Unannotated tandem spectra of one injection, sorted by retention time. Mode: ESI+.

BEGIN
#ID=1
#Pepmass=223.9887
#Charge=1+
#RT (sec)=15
ion 58.0409: 41
ion 128.0187: 249
ion 130.0165: 71
ion 134.9984: 53
ion 162.9942: 61
ion 190.9877: 429
ion 200.9221: 278
ion 200.9723: 183
ion 218.9348: 229
ion 218.9834: 999
END

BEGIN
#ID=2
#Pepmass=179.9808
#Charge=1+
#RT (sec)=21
ion 82.0137: 180
ion 84.9597: 78
ion 100.0242: 999
ion 118.0346: 518
ion 174.9753: 77
ion 179.9805: 435
END

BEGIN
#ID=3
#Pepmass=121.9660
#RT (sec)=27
ion 60.9868: 40
ion 62.9294: 754
ion 78.9972: 56
ion 97.0075: 434
ion 99.0032: 95
ion 103.9554: 81
ion 104.0087: 46
ion 121.9660: 999
END

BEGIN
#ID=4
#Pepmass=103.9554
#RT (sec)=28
ion 58.0655: 329
ion 60.9868: 54
ion 62.9294: 835
ion 78.9972: 152
ion 97.0076: 999
ion 99.0033: 82
END

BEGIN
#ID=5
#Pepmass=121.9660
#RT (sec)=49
ion 60.9867: 55
ion 62.9294: 705
ion 78.9972: 115
ion 79.0179: 70
ion 97.0075: 913
ion 99.0030: 163
ion 103.9556: 73
ion 104.0084: 81
ion 116.9659: 95
ion 120.0237: 41
ion 121.9660: 999
END

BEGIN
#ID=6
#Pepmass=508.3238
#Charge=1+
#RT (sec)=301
ion 75.0761: 46
ion 207.0235: 54
ion 336.3074: 51
ion 405.2608: 240
ion 421.2551: 999
ion 449.2500: 260
ion 508.3212: 142
END

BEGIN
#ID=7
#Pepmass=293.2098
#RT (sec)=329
ion 64.0818: 49
ion 67.0545: 60
ion 95.0855: 76
ion 97.8638: 56
ion 123.0942: 54
ion 151.1113: 108
ion 163.1116: 55
ion 165.1269: 101
ion 170.8222: 61
ion 176.1463: 79
ion 275.1996: 109
ion 290.0156: 66
ion 293.2086: 999
END

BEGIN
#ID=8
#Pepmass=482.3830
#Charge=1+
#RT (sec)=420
ion 106.0862: 81
ion 379.3162: 242
ion 395.3125: 999
ion 482.3810: 265
END

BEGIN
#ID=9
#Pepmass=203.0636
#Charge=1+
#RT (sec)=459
ion 57.9245: 50
ion 62.9099: 63
ion 111.9681: 271
ion 129.9790: 102
ion 203.0635: 999
END

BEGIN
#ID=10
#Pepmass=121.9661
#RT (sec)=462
ion 56.9652: 304
ion 62.9294: 135
ion 70.0129: 106
ion 79.0180: 999
ion 88.0231: 555
ion 121.9661: 188
END

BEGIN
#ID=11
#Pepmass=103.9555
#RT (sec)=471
ion 58.0655: 99
ion 60.0811: 47
ion 62.9294: 999
END

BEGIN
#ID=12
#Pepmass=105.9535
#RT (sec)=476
ion 64.9276: 999
ion 65.0263: 177
ion 66.0339: 109
END

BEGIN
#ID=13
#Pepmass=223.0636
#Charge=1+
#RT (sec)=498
ion 74.9447: 421
ion 84.4698: 420
ion 132.9147: 423
ion 155.5984: 409
ion 223.0642: 999
END

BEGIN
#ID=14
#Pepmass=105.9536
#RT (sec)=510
ion 62.0485: 44
ion 64.9276: 999
ion 65.0263: 248
ion 66.0342: 104
ion 68.9756: 47
END

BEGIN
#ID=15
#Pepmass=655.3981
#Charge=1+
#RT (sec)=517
ion 59.9775: 45
ion 72.9027: 44
ion 82.9713: 54
ion 123.8948: 60
ion 133.8329: 60
ion 167.0438: 52
ion 187.1113: 999
ion 199.1115: 102
ion 227.1438: 83
ion 269.1887: 262
ion 570.8392: 73
ion 603.0300: 66
END

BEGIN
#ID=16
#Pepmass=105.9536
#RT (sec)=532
ion 64.9276: 999
ion 65.0263: 107
ion 66.0340: 55
ion 70.9104: 42
END

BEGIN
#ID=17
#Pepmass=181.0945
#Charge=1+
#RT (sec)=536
ion 57.9352: 64
ion 96.0782: 87
ion 97.1023: 65
ion 108.0052: 121
ion 116.9718: 999
ion 121.1015: 74
ion 136.8448: 60
ion 139.9876: 399
ion 140.0681: 146
ion 181.0964: 607
END

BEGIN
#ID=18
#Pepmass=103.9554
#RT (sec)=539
ion 58.0656: 82
ion 60.0812: 48
ion 62.9294: 999
END

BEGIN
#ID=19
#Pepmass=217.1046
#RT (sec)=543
ion 51.9461: 50
ion 64.0539: 46
ion 71.0037: 46
ion 73.0360: 64
ion 80.9479: 999
ion 90.9766: 301
ion 217.1044: 726
END

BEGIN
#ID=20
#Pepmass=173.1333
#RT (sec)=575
ion 98.0005: 52
ion 123.8609: 63
ion 131.0854: 999
ion 173.1321: 797
END

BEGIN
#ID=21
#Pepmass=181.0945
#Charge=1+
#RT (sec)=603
ion 68.8964: 58
ion 77.8802: 65
ion 98.9612: 101
ion 111.9782: 65
ion 116.9718: 999
ion 139.9877: 390
ion 168.9989: 73
ion 181.0943: 281
END

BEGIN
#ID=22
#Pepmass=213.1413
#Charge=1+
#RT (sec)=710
ion 84.0478: 21
ion 129.0477: 215
ion 131.0268: 42
ion 145.0426: 353
ion 147.0213: 35
ion 151.1179: 27
ion 179.0998: 83
ion 195.1308: 263
ion 197.1099: 132
ion 213.1414: 999
END

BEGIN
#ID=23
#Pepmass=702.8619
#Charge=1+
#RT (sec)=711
ion 90.9765: 430
ion 158.9638: 559
ion 226.9512: 999
ion 362.9258: 121
END

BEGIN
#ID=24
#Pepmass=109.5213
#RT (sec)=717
ion 67.9351: 55
ion 72.9372: 44
ion 77.9988: 152
ion 86.0063: 62
ion 87.0040: 999
ion 96.0091: 58
END

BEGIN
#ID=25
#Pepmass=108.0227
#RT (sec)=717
ion 67.9351: 226
ion 68.9430: 41
ion 85.0068: 999
ion 86.0063: 65
ion 94.0120: 145
END

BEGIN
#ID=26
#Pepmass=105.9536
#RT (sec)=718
ion 60.9868: 73
ion 64.9275: 999
ion 78.9971: 148
ion 97.0075: 836
ion 99.0032: 72
END

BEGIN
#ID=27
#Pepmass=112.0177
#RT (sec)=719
ion 70.9420: 999
ion 71.9404: 66
ion 88.0042: 95
ion 88.9523: 493
ion 89.0018: 866
ion 97.0094: 55
ion 98.0071: 463
ion 106.9627: 97
END

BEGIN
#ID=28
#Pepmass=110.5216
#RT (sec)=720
ion 72.9372: 56
ion 77.9988: 136
ion 87.0040: 999
ion 88.0041: 179
ion 96.0091: 70
ion 97.0094: 71
END

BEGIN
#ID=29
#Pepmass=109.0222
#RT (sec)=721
ion 67.9351: 422
ion 72.9373: 106
ion 74.9978: 43
ion 77.0011: 91
ion 77.9988: 123
ion 86.0063: 804
ion 87.0040: 999
ion 90.9475: 65
ion 95.0115: 70
ion 96.0092: 89
END

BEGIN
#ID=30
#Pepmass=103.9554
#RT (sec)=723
ion 60.9868: 59
ion 62.9293: 463
ion 78.9971: 150
ion 97.0075: 999
ion 99.0031: 61
END

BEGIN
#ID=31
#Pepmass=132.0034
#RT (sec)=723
ion 62.9293: 133
ion 72.9373: 999
ion 88.0042: 380
ion 89.0019: 161
ion 90.9031: 208
ion 90.9476: 473
ion 97.0094: 223
ion 98.0071: 93
ion 99.0031: 187
ion 108.9580: 100
ion 113.9635: 555
ion 115.9638: 73
ion 121.9660: 106
ion 122.0190: 390
END

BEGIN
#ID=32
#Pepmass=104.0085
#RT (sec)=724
ion 60.9868: 81
ion 62.9294: 460
ion 78.9971: 174
ion 97.0075: 999
ion 99.0031: 71
END

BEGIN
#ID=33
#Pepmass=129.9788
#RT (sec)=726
ion 77.9988: 99
ion 86.0063: 52
ion 87.0040: 999
ion 88.9524: 84
ion 96.0092: 107
ion 111.9682: 41
ion 113.9635: 291
END

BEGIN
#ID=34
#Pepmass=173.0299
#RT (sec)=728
ion 90.9031: 106
ion 99.0032: 116
ion 122.0190: 652
ion 131.9296: 81
ion 131.9739: 54
ion 132.0033: 147
ion 149.9400: 285
ion 150.0140: 999
END

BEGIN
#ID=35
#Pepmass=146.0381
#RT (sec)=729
ion 62.9293: 97
ion 64.9275: 104
ion 93.9841: 62
ion 97.0074: 129
ion 102.9890: 53
ion 104.9076: 61
ion 118.9672: 137
ion 121.9658: 276
ion 122.0189: 999
ion 122.9707: 223
ion 123.0226: 729
ion 123.9641: 682
ion 124.0148: 371
END

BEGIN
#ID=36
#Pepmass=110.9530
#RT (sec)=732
ion 51.9404: 69
ion 67.9351: 65
ion 69.9337: 118
ion 69.9431: 40
ion 70.9419: 162
ion 77.9988: 65
ion 87.0040: 767
ion 88.0041: 999
ion 88.9523: 62
ion 96.0092: 52
ion 97.0094: 573
END

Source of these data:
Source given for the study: environmental samples
Instrument: Q Exactive
Method: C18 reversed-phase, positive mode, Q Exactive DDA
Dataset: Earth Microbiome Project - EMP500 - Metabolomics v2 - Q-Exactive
